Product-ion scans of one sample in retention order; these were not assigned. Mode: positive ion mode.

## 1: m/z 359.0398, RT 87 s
mz,intensity
112.8859,2
114.0640,2
257.0533,3
269.0446,9
269.1445,2
270.0464,3
280.0830,2
282.8909,2
287.0598,3
297.0378,2
297.2881,1
300.9215,3
301.0367,13
301.2575,1
302.0240,2
313.0208,3
314.0382,3
315.0616,5
315.7546,1
320.9937,1
323.0263,1
339.3444,1
357.0433,1
359.0362,100

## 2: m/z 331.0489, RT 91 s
mz,intensity
111.0816,2
133.0097,6
161.0358,3
169.0303,4
250.1009,2
251.0213,1
270.0355,4
285.1966,3
287.0528,19
288.0540,4
289.0251,3
301.1795,2
305.0550,10
314.0995,2
329.2384,2
331.0504,100

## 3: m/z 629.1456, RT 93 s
mz,intensity
279.0553,5
315.0786,19
337.0586,100
338.0672,12

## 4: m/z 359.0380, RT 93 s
mz,intensity
97.9982,2
120.0495,4
123.0214,3
131.9435,1
131.9971,1
257.0415,3
268.2491,3
269.0452,11
271.0497,4
292.7523,1
297.0452,3
298.0421,2
299.0789,3
300.7224,1
301.0402,6
312.1100,2
315.0509,5
316.0617,2
324.0192,3
340.0169,3
342.8633,1
356.9763,4
359.0413,100

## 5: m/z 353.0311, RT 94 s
mz,intensity
46.9425,1
112.9079,2
161.0462,2
250.2384,2
251.7206,2
263.0401,4
266.0341,2
277.1767,2
281.0717,2
293.0141,2
294.0152,2
295.0475,4
305.9718,1
307.0064,1
309.0345,2
310.1272,1
312.1834,1
317.0825,2
334.7110,1
335.0246,2
351.2624,1
351.4211,1
353.0339,100

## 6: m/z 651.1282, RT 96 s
mz,intensity
269.0481,10
315.0782,100
316.0781,10
337.0538,5
359.0395,50
360.0445,10
361.0225,4
403.0090,5
651.1282,21

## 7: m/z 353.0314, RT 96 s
mz,intensity
98.9158,2
145.1516,1
150.9854,4
193.8464,1
232.8282,1
265.0272,2
290.7499,3
291.0154,2
295.0285,11
296.0433,3
307.0263,2
309.0143,6
310.0339,1
316.0542,3
329.3004,2
331.0276,3
351.1414,2
351.3428,1
353.0348,100

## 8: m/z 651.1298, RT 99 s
mz,intensity
269.0466,11
293.0906,7
301.0406,4
315.0797,100
316.0791,11
359.0398,41
651.1281,27

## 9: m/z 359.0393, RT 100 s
mz,intensity
99.0786,92
199.9898,65
269.0402,100
270.0725,73
295.1619,71
296.9816,61
301.0871,86
303.9878,82
315.0423,41
317.3028,41
335.4000,45
357.3669,41

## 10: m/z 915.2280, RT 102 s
mz,intensity
293.0952,6
305.0582,15
315.0876,10
316.0806,10
329.1385,5
331.0517,89
332.0523,37
333.0484,100
333.3620,10
334.0873,10
349.0450,12
372.0807,11
473.9815,9
495.9500,7
510.7095,5
623.1271,16
623.2764,7
624.1314,23
625.1376,44
626.1671,9
627.1023,7
629.1390,9
646.1383,7
651.1309,8
652.0991,7
672.0206,12
673.0602,7
687.2057,5
782.9548,6
783.1354,10
871.9644,6

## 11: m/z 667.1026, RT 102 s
mz,intensity
138.0480,5
232.8296,6
281.0247,5
289.0759,8
293.0940,9
301.0416,7
315.0699,68
316.0844,7
317.0945,8
326.1161,10
332.9718,6
333.0525,10
337.0539,13
353.0410,6
375.0190,100
376.0141,30
377.0239,15
377.1680,8
445.0265,7
487.0663,5
510.9237,6
537.5787,9
574.1019,9
629.0300,5
653.6415,8
665.0731,9

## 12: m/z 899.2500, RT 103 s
mz,intensity
293.0947,12
294.1401,5
315.0828,68
316.0770,100
316.9961,5
317.0906,32
331.0211,8
375.0509,9
608.1682,31
608.7231,5
652.1526,4
667.0958,6
673.0924,7
704.1902,6

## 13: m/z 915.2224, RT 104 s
mz,intensity
239.1891,7
293.0995,19
307.0545,13
313.3247,4
314.8420,4
315.0728,76
317.0832,11
330.8435,9
331.0737,49
331.3230,15
331.6759,6
332.0525,30
333.0461,100
334.0516,32
335.0316,15
337.7158,6
345.9936,12
353.0053,9
354.0172,14
358.2361,8
390.9832,15
397.7113,19
484.4346,8
507.1176,13
509.8821,12
583.6479,13
585.1619,23
591.0577,9
625.1794,29
639.3568,8
652.1559,18
673.0978,20
675.1439,6
701.7341,27
749.5095,6
750.9377,16

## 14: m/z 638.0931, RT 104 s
mz,intensity
114.0441,5
132.0620,12
160.0619,4
293.0946,100
294.0981,17
315.0756,5
347.0151,9
348.0572,4

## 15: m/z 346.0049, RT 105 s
mz,intensity
97.0728,27
107.9578,18
111.0916,23
112.0993,52
113.1028,27
116.9834,30
132.9837,12
136.0623,9
164.9759,16
218.2425,5
229.9988,18
258.0359,31
259.9890,35
282.7603,5
301.0339,17
302.0126,100
302.8100,7
303.0317,15
304.0206,8
308.0874,8
310.7474,4

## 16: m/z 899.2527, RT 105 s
mz,intensity
291.2818,5
293.1074,22
296.0161,8
313.7406,5
314.8907,4
315.0800,96
316.0780,100
317.1073,48
317.8209,5
325.1471,10
327.1461,4
345.0052,19
481.8813,5
482.0635,6
547.1548,11
608.1184,9
609.1541,30
610.2530,15
667.9229,7
733.0782,9

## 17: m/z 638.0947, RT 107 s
mz,intensity
114.0522,7
132.0593,14
293.0948,100
294.1015,11

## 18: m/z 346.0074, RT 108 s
mz,intensity
91.9481,13
97.0674,35
98.0737,16
99.0831,11
100.9503,9
111.0876,12
112.0961,100
113.0953,12
113.9617,9
114.9255,10
127.9854,11
136.0545,10
171.0249,6
234.9768,11
258.0316,42
259.0262,11
300.0262,22
301.8186,5
302.0136,82
303.0167,37
306.9335,5

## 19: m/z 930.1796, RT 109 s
mz,intensity
292.7042,6
292.8446,7
292.9743,21
293.0914,100
293.9068,7
294.0943,13
304.8970,9
311.6646,22
315.0869,24
315.8573,5
316.0760,17
337.0439,16
337.1454,25
346.2285,8
348.9288,10
349.0622,13
376.0110,21
427.2686,8
470.2039,24
603.0474,14
603.5873,25
624.1677,21
639.0833,14
639.7517,11
641.1289,15
674.0487,9
674.2264,20
690.3016,6
701.5975,6
704.6882,11
740.9898,9
744.0454,4
770.4213,11
834.2010,22

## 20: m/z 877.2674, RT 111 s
mz,intensity
293.1008,100
293.9293,7
294.1032,27
295.1089,14
315.0636,15
355.7293,6
485.0604,9
582.1125,10
585.2230,9

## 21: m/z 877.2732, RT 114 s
mz,intensity
160.0570,12
234.9055,9
292.2152,6
293.0954,100
294.1347,10
295.1011,50
295.3457,7
562.9906,9
623.1693,6
660.8473,5
676.0483,14
711.0671,12
732.5574,5

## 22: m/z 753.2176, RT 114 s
mz,intensity
132.0624,15
160.0608,6
293.0932,100
294.0965,17

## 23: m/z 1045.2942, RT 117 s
mz,intensity
293.0957,100
294.1054,17
315.0793,7
585.1844,26
586.1857,5
587.1757,5
753.2053,4

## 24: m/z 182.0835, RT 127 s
mz,intensity
76.0576,7
91.0481,100
92.0497,12
95.0408,24
107.0464,80
109.0584,8
113.9673,5
117.0511,6
118.0268,5
119.0452,71
120.0438,4
123.0414,57
132.0804,5
136.0733,40
137.0775,9
147.0517,11

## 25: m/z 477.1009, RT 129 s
mz,intensity
97.0713,11
99.0866,19
112.0930,31
112.9913,9
115.9701,7
143.9722,7
154.9882,11
159.9534,7
258.0247,9
259.0332,7
298.7898,9
298.9281,7
300.0150,7
301.7536,10
302.0185,100
303.0215,37
344.0114,9
345.0084,7
345.7704,6
346.0065,92
347.6570,5
350.2644,5
353.2036,10
393.9896,6
418.7041,9

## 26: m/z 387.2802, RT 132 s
mz,intensity
109.0582,30
133.1226,12
271.2067,100
290.0871,23
346.0418,57
367.3417,13
372.2589,54

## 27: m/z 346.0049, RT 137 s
mz,intensity
97.0719,33
98.0772,6
99.0890,9
99.9954,5
100.0833,6
102.9630,7
111.0897,13
112.0973,74
113.1033,7
113.9525,7
114.9445,7
117.9613,5
123.0885,8
123.9884,6
125.9663,5
127.9713,5
130.9576,4
147.9850,6
173.0780,5
202.0235,4
258.0264,34
302.0140,100
303.0199,18
346.0098,17

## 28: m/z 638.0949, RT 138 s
mz,intensity
114.0501,7
132.0628,12
293.0965,100
294.0995,19

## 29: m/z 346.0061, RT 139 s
mz,intensity
96.0633,6
97.0720,25
98.0829,6
99.0856,29
99.9858,5
100.0925,6
101.9632,5
111.0900,29
112.1006,36
113.0987,12
116.9827,15
125.9583,7
127.9755,7
131.9502,6
133.9883,6
145.9883,5
199.0308,7
258.0334,17
261.0100,4
290.0617,5
300.0072,10
301.1434,4
302.0215,100
303.0265,51
329.0007,5
337.0626,4

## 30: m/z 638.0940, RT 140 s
mz,intensity
114.0531,8
132.0610,18
293.0949,100
294.0952,15
347.0184,4

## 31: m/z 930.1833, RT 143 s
mz,intensity
96.8662,13
276.9942,19
292.8307,8
293.0981,100
293.9269,6
294.0996,24
294.2996,7
295.1074,13
296.8205,6
303.0165,13
347.0318,11
349.0090,36
615.9915,5
638.0869,48
638.9358,5
639.0900,38
640.1484,26
641.1044,15
660.2390,10
695.3072,8

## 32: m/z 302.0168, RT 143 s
mz,intensity
96.9539,10
110.0694,100
111.1078,30
123.9857,19
136.0007,7
209.1474,7
277.0598,17
282.7190,35

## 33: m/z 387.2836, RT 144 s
mz,intensity
109.0604,33
110.0623,17
119.0792,14
123.1163,7
253.2447,10
269.1975,15
271.2051,14
342.0124,8
345.9861,18
349.3270,4
387.2841,100

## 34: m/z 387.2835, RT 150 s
mz,intensity
95.0387,88
97.0593,100
99.9840,15
105.0598,100
109.0870,90
110.0641,85
254.1893,77
270.1156,19
271.2104,48
272.2092,50
273.9594,42
288.1973,56
289.2213,79
317.1300,54
344.3522,19
371.0239,50
377.7504,27

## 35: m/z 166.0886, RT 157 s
mz,intensity
91.0490,4
93.0521,4
102.0448,4
103.0507,77
107.0546,4
120.0778,100
121.0719,12

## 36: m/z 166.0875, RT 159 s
mz,intensity
91.0472,4
103.0515,60
104.0527,13
120.0767,100
121.0807,12

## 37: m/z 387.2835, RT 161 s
mz,intensity
110.0620,16
113.1055,18
132.9722,21
175.1356,15
198.2406,6
254.8762,11
265.0252,13
267.9288,15
271.1991,23
271.3116,11
271.9184,9
289.2040,18
289.8198,7
290.1945,15
342.0258,19
347.0110,12
387.2799,100

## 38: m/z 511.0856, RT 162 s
mz,intensity
99.9364,7
112.1092,11
118.0577,5
120.0775,13
121.0815,10
159.0074,5
256.0468,8
258.0327,12
300.0177,24
302.0164,70
302.3467,7
344.0211,8
346.0078,100
347.0133,23
348.0168,9

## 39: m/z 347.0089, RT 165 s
mz,intensity
93.0383,5
95.0598,6
95.8838,4
97.0662,10
98.0794,5
99.0868,14
99.9433,7
101.1020,7
101.9559,11
110.0721,18
111.1002,14
112.0960,62
112.9951,5
113.9932,5
117.0559,5
126.9945,4
132.0783,6
132.9758,12
134.9866,5
145.0020,5
154.0658,6
156.9994,5
171.0336,6
190.0705,5
202.0053,10
258.0293,26
259.0304,9
266.1287,6
291.0098,4
302.0164,100
302.3314,5
303.0837,8
308.2680,5
317.1285,6
334.1319,5
347.0053,6

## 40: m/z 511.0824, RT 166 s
mz,intensity
84.9570,21
102.0675,16
107.0456,16
112.1304,11
113.9720,4
120.0800,20
186.0355,13
258.0420,22
259.0261,8
283.9938,16
300.0268,15
302.0115,86
304.1286,10
314.3330,8
344.0135,17
344.6641,8
346.0038,100
347.7328,8
348.0025,19
348.2482,5
349.8064,6
350.1144,7
350.9369,4
496.7265,8

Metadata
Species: Homo sapiens
Acquired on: micrOTOF-Q II
Study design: Metabolomics and lipidomics of cells infected with SARS-CoV-2 to find biomarkers of the inflammatory condition.
Method: HPLC-MS, micrOTOF-Q II
Data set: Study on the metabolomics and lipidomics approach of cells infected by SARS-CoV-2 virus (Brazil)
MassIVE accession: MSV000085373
